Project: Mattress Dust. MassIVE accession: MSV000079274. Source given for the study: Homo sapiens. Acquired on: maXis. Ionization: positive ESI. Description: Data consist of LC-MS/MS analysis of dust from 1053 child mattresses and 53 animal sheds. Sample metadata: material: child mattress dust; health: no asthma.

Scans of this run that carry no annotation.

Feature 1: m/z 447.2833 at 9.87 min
> 50 %: 447.284 | 4–15 %: 411.303 | ≤ 4 %: 412.315

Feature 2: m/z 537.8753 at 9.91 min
> 50 %: 133.085 144.075 177.111 377.214 525.283 | 15–50 %: 166.087 188.103 221.137 283.260 289.153 333.190 421.237 441.322 479.234

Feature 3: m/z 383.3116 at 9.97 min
> 50 %: 383.311 | 4–15 %: 368.385 | ≤ 4 %: 338.375 350.383

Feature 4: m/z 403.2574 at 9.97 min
> 50 %: 403.257 | 4–15 %: 195.121 283.258

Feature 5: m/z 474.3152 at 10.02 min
> 50 %: 471.366 472.368 474.313 | 4–15 %: 133.086 177.113 333.192 353.339 471.303

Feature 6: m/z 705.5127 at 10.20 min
> 50 %: 705.512

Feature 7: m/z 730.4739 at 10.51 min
> 50 %: 730.473 | 4–15 %: 133.084 144.074 166.087 177.113 188.100 333.188 377.216

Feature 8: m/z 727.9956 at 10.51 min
> 50 %: 133.084 144.076 | 15–50 %: 166.090 188.100

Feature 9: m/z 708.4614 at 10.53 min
> 50 %: 708.460 | 4–15 %: 133.086 166.088 177.111 221.131 | ≤ 4 %: 144.074 188.103 232.129 333.187

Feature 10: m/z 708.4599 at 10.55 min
> 50 %: 708.460 | 4–15 %: 144.079 188.102 | ≤ 4 %: 133.087 166.090 177.108 289.162

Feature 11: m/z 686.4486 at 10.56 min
> 50 %: 686.445 | 4–15 %: 133.086 144.077 166.086 177.110 377.211 421.241

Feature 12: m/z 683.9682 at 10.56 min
> 50 %: 133.086 177.111 | 15–50 %: 144.075 166.090 210.118 221.132 232.130 333.183 375.200 377.209 463.249

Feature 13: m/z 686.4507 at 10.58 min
> 50 %: 686.449 | 4–15 %: 177.112 188.100 | ≤ 4 %: 133.085 144.076 183.207 210.112 221.136 232.121 377.212

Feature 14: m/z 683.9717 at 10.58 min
> 50 %: 133.085 144.075 166.090 177.112 | 15–50 %: 188.102 221.136 265.172 333.186 377.216 421.241 657.367

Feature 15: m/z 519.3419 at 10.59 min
> 50 %: 519.341 | 4–15 %: 483.361 484.373

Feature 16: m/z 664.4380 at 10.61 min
> 50 %: 664.437 | 4–15 %: 144.077 166.089 177.110 333.184 | ≤ 4 %: 122.063 133.087 178.113 188.102 289.169 377.210 657.366

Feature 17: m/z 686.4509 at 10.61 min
> 50 %: 686.451 | 15–50 %: 144.076 | 4–15 %: 133.085 166.088

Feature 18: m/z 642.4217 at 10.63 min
> 50 %: 642.423 | 4–15 %: 133.085 144.076 177.110 | ≤ 4 %: 166.087 188.099 210.115 221.136 333.182 377.216 378.215 421.231

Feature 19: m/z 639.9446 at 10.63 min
> 50 %: 133.085 166.089 177.110 188.102 | 15–50 %: 144.076 210.116 221.138 265.160 289.160 377.214 391.191 419.228 421.240 486.344

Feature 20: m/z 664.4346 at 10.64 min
> 50 %: 664.434 | 4–15 %: 133.090 177.111 | ≤ 4 %: 421.245

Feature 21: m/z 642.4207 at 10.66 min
> 50 %: 642.420 | 4–15 %: 144.075 | ≤ 4 %: 133.082 177.111 188.099 333.195 377.211

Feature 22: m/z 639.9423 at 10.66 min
> 50 %: 133.085 144.074 166.092 177.110 210.110 | 15–50 %: 188.101 221.139 289.167 333.191 377.208 543.385 613.338

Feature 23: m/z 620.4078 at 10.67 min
> 50 %: 620.406 | 4–15 %: 133.085 | ≤ 4 %: 144.074 166.089 177.109 210.116 333.184 377.210 569.309 613.344

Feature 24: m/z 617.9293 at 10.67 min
> 50 %: 133.085 166.088 177.108 615.443 | 15–50 %: 97.100 144.076 188.100 221.134 333.181 377.215 419.219 421.233 463.236 513.373

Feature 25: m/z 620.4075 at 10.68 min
> 50 %: 620.408 | 4–15 %: 133.086 144.076 166.090 177.111 | ≤ 4 %: 117.087 188.101 221.134 232.126 265.156 375.194 377.216 525.297 613.337

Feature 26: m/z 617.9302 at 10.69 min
> 50 %: 144.074 166.087 177.111 615.440 | 15–50 %: 133.086 188.099 333.186 377.207 421.237 465.263 499.355 513.362 613.325 614.343

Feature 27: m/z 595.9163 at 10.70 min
> 50 %: 133.084 144.076 177.110 | 15–50 %: 166.088 188.103 221.138 333.187 377.211 421.240 | 4–15 %: 141.157 210.118 465.265 569.314

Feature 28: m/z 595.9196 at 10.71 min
> 50 %: 133.085 177.110 | 15–50 %: 131.070 144.076 166.090 188.100 221.132 289.161 333.186 377.208 507.270 569.312 | 4–15 %: 421.242 583.458

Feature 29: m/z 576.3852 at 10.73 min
> 50 %: 576.385 | 4–15 %: 133.086 177.112 | ≤ 4 %: 144.077 166.088 188.100 221.137 333.188 377.212 421.247 465.271 471.327 479.241 569.320

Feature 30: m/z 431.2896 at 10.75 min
> 50 %: 431.289 | 4–15 %: 395.317
